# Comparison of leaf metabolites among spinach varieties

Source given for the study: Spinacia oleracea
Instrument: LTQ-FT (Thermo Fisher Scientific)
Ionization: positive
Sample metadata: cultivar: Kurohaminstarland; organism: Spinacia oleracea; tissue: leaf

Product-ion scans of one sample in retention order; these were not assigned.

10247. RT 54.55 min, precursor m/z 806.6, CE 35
317.3=41 | 333.2=63 | 335.3=450 | 337.3=117 | 503.4=61
521.4=109 | 539.4=69 | 548.2=69 | 595.4=357 | 613.4=999

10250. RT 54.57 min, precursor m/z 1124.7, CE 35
995.7=62 | 1065.8=95 | 1066.6=999 | 1067.6=23 | 1096.7=39
1106.6=239

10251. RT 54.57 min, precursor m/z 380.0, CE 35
310.1=27 | 311.2=157 | 312.0=999

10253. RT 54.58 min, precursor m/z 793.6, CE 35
333.2=113 | 337.5=175 | 366.3=73 | 497.4=58 | 596.6=95
613.6=469 | 614.5=999 | 733.5=93 | 758.4=67 | 775.3=102

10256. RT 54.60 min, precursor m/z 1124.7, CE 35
864.6=24 | 995.5=63 | 1038.6=41 | 1065.9=149 | 1066.6=999
1096.7=38 | 1106.6=249

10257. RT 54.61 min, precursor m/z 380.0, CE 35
311.9=999

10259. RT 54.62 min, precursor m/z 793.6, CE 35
315.1=141 | 337.1=91 | 470.9=301 | 474.4=88 | 497.3=101
521.5=116 | 540.5=111 | 596.6=350 | 613.4=83 | 614.5=999

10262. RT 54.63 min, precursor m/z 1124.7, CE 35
864.5=24 | 995.6=81 | 1038.6=41 | 1066.0=259 | 1066.7=999
1096.8=36 | 1106.1=33 | 1106.7=257

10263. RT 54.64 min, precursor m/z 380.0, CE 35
312.0=999

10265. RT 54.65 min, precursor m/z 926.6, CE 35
370.3=235 | 647.8=168 | 715.8=221 | 751.6=999 | 862.7=493
879.5=783 | 908.5=475

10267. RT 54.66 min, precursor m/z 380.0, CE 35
311.9=999

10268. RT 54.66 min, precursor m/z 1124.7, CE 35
995.5=73 | 1038.5=44 | 1066.5=999 | 1096.6=38 | 1106.6=252

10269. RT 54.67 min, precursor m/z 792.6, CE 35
335.1=162 | 458.3=132 | 470.3=120 | 553.9=449 | 595.2=203
613.4=999 | 724.2=122 | 732.7=162 | 756.9=112 | 764.2=118

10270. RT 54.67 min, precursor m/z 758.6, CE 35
370.0=145 | 383.0=145 | 447.5=443 | 448.4=145 | 496.5=331
502.4=999 | 553.4=240 | 712.3=208 | 716.1=275 | 735.3=449

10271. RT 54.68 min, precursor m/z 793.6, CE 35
471.8=208 | 504.7=314 | 516.3=270 | 554.0=408 | 596.7=320
613.4=276 | 614.5=999 | 652.9=229 | 746.9=128 | 777.6=157

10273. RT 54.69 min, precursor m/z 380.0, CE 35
312.0=999

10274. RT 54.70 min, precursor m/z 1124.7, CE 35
864.5=22 | 995.6=75 | 1038.6=36 | 1066.0=204 | 1066.6=999
1096.6=40 | 1106.6=289

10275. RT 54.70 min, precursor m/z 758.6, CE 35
478.3=303 | 502.4=999 | 553.4=470 | 599.5=233 | 600.4=319
629.4=444 | 638.4=252 | 681.4=227 | 734.9=310 | 741.7=370

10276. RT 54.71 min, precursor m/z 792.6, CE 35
261.3=110 | 433.8=317 | 471.0=217 | 529.6=105 | 548.8=264
554.1=464 | 595.4=94 | 613.5=999 | 732.2=170 | 775.2=67

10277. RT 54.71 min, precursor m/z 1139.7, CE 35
1010.6=42 | 1053.5=27 | 1081.6=999 | 1111.8=22 | 1121.6=374

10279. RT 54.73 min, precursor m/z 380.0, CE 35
311.9=999

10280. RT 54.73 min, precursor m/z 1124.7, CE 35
864.5=21 | 994.6=34 | 995.6=69 | 1038.6=37 | 1065.5=321
1066.6=999 | 1096.6=36 | 1105.6=66 | 1106.7=255

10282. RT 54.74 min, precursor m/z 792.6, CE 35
277.1=84 | 330.2=142 | 489.4=89 | 503.6=280 | 539.3=97
595.5=192 | 613.4=999 | 657.5=84 | 662.4=97 | 757.1=266

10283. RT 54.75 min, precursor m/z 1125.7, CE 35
996.5=64 | 1039.6=37 | 1066.0=22 | 1066.8=161 | 1067.6=999
1097.7=35 | 1107.6=320

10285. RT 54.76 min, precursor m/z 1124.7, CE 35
864.5=24 | 995.6=75 | 1038.6=36 | 1065.8=287 | 1066.6=999
1096.7=36 | 1105.8=51 | 1106.7=257

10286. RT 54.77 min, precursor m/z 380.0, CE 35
310.0=21 | 311.2=136 | 312.0=999

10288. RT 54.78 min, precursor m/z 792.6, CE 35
521.2=354 | 533.7=169 | 559.4=318 | 585.1=270 | 595.2=239
613.6=999 | 640.2=162 | 733.5=213 | 756.7=266 | 772.5=220

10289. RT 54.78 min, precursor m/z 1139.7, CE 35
1010.6=34 | 1053.6=23 | 1081.5=999 | 1082.6=23 | 1111.6=28
1121.6=383

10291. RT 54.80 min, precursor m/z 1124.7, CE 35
864.5=24 | 994.6=33 | 995.6=85 | 1038.6=46 | 1065.8=483
1066.6=999 | 1096.6=44 | 1105.7=99 | 1106.6=274

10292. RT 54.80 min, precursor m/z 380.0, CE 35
311.9=999

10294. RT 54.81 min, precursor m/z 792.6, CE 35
502.4=192 | 520.1=184 | 553.5=723 | 554.6=362 | 571.7=271
595.4=287 | 613.4=999 | 711.2=179 | 719.0=190 | 732.7=363

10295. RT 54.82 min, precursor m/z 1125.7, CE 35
996.5=55 | 1039.6=35 | 1067.5=999 | 1068.5=24 | 1097.5=40
1107.6=245

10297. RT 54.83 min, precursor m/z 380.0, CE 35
312.0=999

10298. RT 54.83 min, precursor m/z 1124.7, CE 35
994.9=21 | 995.6=69 | 1038.7=29 | 1065.9=123 | 1066.6=999
1067.6=22 | 1096.6=38 | 1106.6=250

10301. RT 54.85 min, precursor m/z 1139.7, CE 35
1010.5=32 | 1053.6=27 | 1081.6=999 | 1082.6=27 | 1111.7=20
1121.6=381

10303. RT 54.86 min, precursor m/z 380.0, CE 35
311.9=999

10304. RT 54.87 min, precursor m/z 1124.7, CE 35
995.5=59 | 1038.6=43 | 1066.0=134 | 1066.6=999 | 1096.7=34
1106.7=261

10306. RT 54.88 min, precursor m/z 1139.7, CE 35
1010.4=44 | 1053.6=23 | 1081.5=999 | 1111.6=25 | 1121.6=401

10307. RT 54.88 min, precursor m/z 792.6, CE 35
331.1=227 | 470.1=288 | 471.1=651 | 553.7=517 | 595.4=209
613.5=999 | 718.8=358 | 732.6=277 | 733.5=325 | 762.2=422

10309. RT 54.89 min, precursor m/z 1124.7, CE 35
864.4=21 | 994.6=21 | 995.6=72 | 1038.6=38 | 1065.7=225
1066.6=999 | 1096.5=39 | 1106.5=302

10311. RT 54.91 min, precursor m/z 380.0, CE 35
311.9=999

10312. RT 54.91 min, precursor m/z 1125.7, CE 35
865.6=22 | 996.6=71 | 1039.7=38 | 1066.7=175 | 1067.6=999
1097.7=35 | 1107.0=22 | 1107.6=242

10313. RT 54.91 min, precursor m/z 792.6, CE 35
224.7=135 | 430.2=156 | 487.5=213 | 538.6=186 | 548.2=228
553.5=854 | 595.6=244 | 613.5=999 | 732.4=348 | 734.1=166

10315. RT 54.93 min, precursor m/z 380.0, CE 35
311.9=999

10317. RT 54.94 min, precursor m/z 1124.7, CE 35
864.7=22 | 995.6=49 | 1038.5=34 | 1066.5=999 | 1096.7=35
1106.6=251

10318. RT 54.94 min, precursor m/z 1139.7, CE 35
1010.6=41 | 1053.6=28 | 1081.6=999 | 1111.5=27 | 1121.6=365

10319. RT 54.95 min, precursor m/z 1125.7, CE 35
865.5=26 | 996.0=37 | 996.7=63 | 1039.6=44 | 1067.0=344
1067.7=999 | 1097.6=41 | 1107.6=330

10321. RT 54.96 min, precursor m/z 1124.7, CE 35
995.6=75 | 1038.6=40 | 1066.6=999 | 1096.7=31 | 1106.6=245

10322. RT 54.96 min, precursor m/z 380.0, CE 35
311.9=999

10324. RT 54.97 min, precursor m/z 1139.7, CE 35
1010.6=39 | 1053.6=39 | 1081.6=999 | 1082.6=30 | 1111.6=24
1121.6=409

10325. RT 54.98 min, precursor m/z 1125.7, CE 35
996.6=81 | 1039.7=38 | 1066.8=180 | 1067.6=999 | 1097.8=46
1107.6=313

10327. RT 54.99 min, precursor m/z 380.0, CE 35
311.9=999

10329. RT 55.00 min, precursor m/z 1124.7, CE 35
995.5=63 | 1038.5=32 | 1066.5=999 | 1067.5=20 | 1096.6=31
1106.6=252

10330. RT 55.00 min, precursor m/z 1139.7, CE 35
1010.5=44 | 1053.5=32 | 1081.5=999 | 1111.5=25 | 1121.6=376

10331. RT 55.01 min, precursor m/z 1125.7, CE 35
995.4=20 | 996.7=55 | 1039.4=37 | 1066.0=29 | 1067.5=999
1097.6=38 | 1107.6=248

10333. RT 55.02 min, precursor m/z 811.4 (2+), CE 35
666.2=155 | 680.3=631 | 680.9=135 | 722.9=229 | 736.7=999
737.4=440 | 788.3=197 | 1164.5=106 | 1165.5=190 | 1222.6=96

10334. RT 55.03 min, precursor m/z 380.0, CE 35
311.9=999

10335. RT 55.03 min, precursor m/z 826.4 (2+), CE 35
673.1=293 | 687.8=457 | 695.6=660 | 696.5=338 | 743.7=322
744.4=469 | 751.9=476 | 752.6=999 | 785.9=518 | 808.6=553

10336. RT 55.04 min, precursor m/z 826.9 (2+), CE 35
687.2=215 | 688.1=284 | 696.0=505 | 738.7=265 | 744.5=351
752.5=999 | 785.7=432 | 804.2=263 | 808.4=246 | 809.5=193

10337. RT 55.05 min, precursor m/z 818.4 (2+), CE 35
553.4=250 | 665.8=219 | 680.0=686 | 722.6=201 | 736.2=500
736.9=287 | 744.4=241 | 777.9=522 | 786.6=999 | 1164.5=324

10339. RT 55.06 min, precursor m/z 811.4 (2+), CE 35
666.2=140 | 680.2=415 | 680.9=145 | 722.7=116 | 736.9=999
788.4=200 | 793.7=77 | 1066.5=78 | 1165.6=144 | 1222.5=81

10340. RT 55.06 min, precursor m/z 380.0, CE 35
311.9=999

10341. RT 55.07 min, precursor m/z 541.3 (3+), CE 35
482.0=24 | 491.5=131 | 497.9=53 | 509.6=90 | 525.7=50
679.8=35 | 680.4=29 | 736.5=999

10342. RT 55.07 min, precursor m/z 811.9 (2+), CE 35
666.8=73 | 680.7=682 | 723.5=118 | 736.6=354 | 737.4=999
789.0=258 | 793.9=95 | 1165.6=106 | 1166.6=173 | 1223.6=79

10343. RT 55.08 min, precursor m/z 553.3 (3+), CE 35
426.0=234 | 533.5=200 | 542.1=228 | 575.2=233 | 631.8=328
632.5=230 | 676.5=317 | 690.5=999 | 701.6=218 | 733.1=233

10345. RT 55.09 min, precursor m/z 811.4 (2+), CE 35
666.2=142 | 680.3=655 | 681.0=206 | 723.0=155 | 736.8=999
737.4=347 | 788.5=213 | 793.9=104 | 1165.5=214 | 1222.5=106

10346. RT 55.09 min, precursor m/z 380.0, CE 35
311.9=999

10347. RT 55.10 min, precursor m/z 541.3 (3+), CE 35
456.2=20 | 491.4=110 | 497.8=45 | 509.6=53 | 525.1=29
525.9=35 | 679.9=46 | 736.5=999 | 737.4=41

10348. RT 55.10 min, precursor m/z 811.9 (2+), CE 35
667.0=124 | 680.2=219 | 680.9=420 | 723.4=138 | 737.2=999
737.9=225 | 789.1=198 | 794.2=126 | 1165.5=87 | 1166.4=125

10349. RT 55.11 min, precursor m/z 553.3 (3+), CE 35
426.0=261 | 457.0=242 | 541.9=378 | 575.6=481 | 621.9=262
631.9=696 | 676.6=369 | 690.4=999 | 701.9=240 | 733.1=351

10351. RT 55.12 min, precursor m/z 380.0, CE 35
311.9=999

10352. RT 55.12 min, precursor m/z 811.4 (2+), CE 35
666.5=134 | 680.2=513 | 681.0=131 | 722.8=124 | 736.8=999
737.5=341 | 788.5=186 | 793.7=95 | 1164.5=110 | 1165.5=156

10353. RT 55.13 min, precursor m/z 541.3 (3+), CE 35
491.3=106 | 497.7=36 | 509.7=104 | 525.6=40 | 680.0=49
736.5=999

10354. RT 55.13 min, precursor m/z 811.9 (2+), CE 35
666.7=130 | 680.2=222 | 680.9=438 | 723.5=126 | 736.7=290
737.4=999 | 789.0=205 | 794.1=116 | 1165.5=117 | 1166.5=146

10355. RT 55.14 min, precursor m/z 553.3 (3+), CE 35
481.3=413 | 534.0=332 | 538.3=354 | 541.5=464 | 575.4=417
632.0=955 | 676.5=565 | 690.2=965 | 690.9=999 | 733.2=353

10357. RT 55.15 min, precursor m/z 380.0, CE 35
310.1=28 | 311.9=999

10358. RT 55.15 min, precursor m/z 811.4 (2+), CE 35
666.1=114 | 680.2=424 | 680.9=221 | 722.8=101 | 736.4=143
737.0=999 | 788.5=224 | 1164.4=72 | 1165.5=149 | 1166.6=76

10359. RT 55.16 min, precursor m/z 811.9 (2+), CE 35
666.9=136 | 680.1=219 | 680.9=477 | 723.2=178 | 728.6=81
736.6=301 | 737.4=999 | 788.9=203 | 1165.4=126 | 1166.5=136

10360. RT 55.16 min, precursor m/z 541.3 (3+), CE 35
456.1=30 | 491.3=197 | 497.7=58 | 509.6=104 | 525.7=86
582.9=35 | 626.3=30 | 680.0=101 | 736.3=999 | 736.9=671

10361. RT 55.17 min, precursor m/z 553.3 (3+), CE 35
425.9=178 | 457.0=246 | 533.6=250 | 542.0=317 | 575.5=342
622.5=167 | 632.0=538 | 676.6=228 | 690.5=999 | 701.6=264

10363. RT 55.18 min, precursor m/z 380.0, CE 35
312.0=999

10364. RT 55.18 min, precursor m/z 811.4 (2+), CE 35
666.3=157 | 679.8=96 | 680.5=458 | 722.9=104 | 728.0=62
736.9=999 | 788.4=183 | 793.5=107 | 1164.5=67 | 1165.5=163

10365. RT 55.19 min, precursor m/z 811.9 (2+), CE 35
667.0=123 | 680.2=326 | 681.0=372 | 723.4=114 | 737.1=999
738.0=237 | 788.8=210 | 1165.5=111 | 1166.6=183 | 1223.6=105

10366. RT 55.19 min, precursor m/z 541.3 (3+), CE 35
482.1=22 | 491.4=126 | 497.7=36 | 509.6=85 | 525.7=59
626.3=22 | 679.9=57 | 736.5=999 | 808.3=20

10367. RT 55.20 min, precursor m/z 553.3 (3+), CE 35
457.1=249 | 541.5=229 | 542.2=414 | 575.5=366 | 631.6=275
632.4=319 | 676.5=441 | 690.5=999 | 691.4=211 | 733.0=299

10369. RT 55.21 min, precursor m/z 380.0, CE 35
311.9=999

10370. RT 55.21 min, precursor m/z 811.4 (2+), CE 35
666.2=131 | 680.2=653 | 681.0=113 | 722.8=116 | 736.7=999
737.4=284 | 788.5=187 | 793.4=81 | 1164.6=104 | 1165.5=171

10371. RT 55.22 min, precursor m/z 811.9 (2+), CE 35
666.9=111 | 680.2=225 | 680.9=425 | 723.5=127 | 737.1=999
737.9=203 | 789.1=210 | 794.0=129 | 1165.6=107 | 1166.6=125

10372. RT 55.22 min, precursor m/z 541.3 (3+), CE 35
456.2=27 | 482.2=33 | 491.5=155 | 492.1=27 | 497.8=64
509.7=81 | 525.6=63 | 679.8=29 | 736.5=999 | 737.5=119

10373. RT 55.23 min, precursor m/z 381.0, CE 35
311.9=314 | 312.9=999

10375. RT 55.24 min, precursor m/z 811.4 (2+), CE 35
666.1=124 | 679.8=244 | 680.5=365 | 722.6=138 | 736.6=999
737.4=175 | 787.8=91 | 788.5=124 | 1164.5=157 | 1165.5=121

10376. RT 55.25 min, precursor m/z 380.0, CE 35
310.0=55 | 311.1=264 | 312.0=999

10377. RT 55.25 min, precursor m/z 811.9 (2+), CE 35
666.9=127 | 680.3=366 | 681.0=479 | 723.5=155 | 736.6=290
737.3=999 | 738.0=264 | 788.9=308 | 1165.5=118 | 1166.5=172

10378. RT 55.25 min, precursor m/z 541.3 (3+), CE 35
456.1=21 | 482.1=27 | 491.3=145 | 497.9=42 | 509.7=100
525.7=76 | 582.7=21 | 679.9=57 | 736.6=999

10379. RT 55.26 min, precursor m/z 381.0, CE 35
311.9=311 | 312.9=999

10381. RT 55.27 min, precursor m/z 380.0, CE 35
310.1=45 | 311.2=218 | 312.0=999

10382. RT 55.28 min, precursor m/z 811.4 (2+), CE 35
666.2=161 | 680.2=506 | 680.9=188 | 722.8=112 | 736.7=999
737.5=337 | 788.5=231 | 793.7=132 | 1164.6=112 | 1165.5=169

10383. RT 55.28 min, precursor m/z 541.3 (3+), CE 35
491.3=123 | 498.0=40 | 509.7=97 | 525.6=54 | 680.1=64
736.5=999

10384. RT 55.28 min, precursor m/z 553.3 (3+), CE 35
538.5=205 | 542.0=316 | 575.4=360 | 622.0=256 | 632.0=604
676.3=200 | 677.0=199 | 690.5=999 | 701.3=159 | 733.0=209

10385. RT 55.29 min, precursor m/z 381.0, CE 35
312.0=336 | 313.0=999
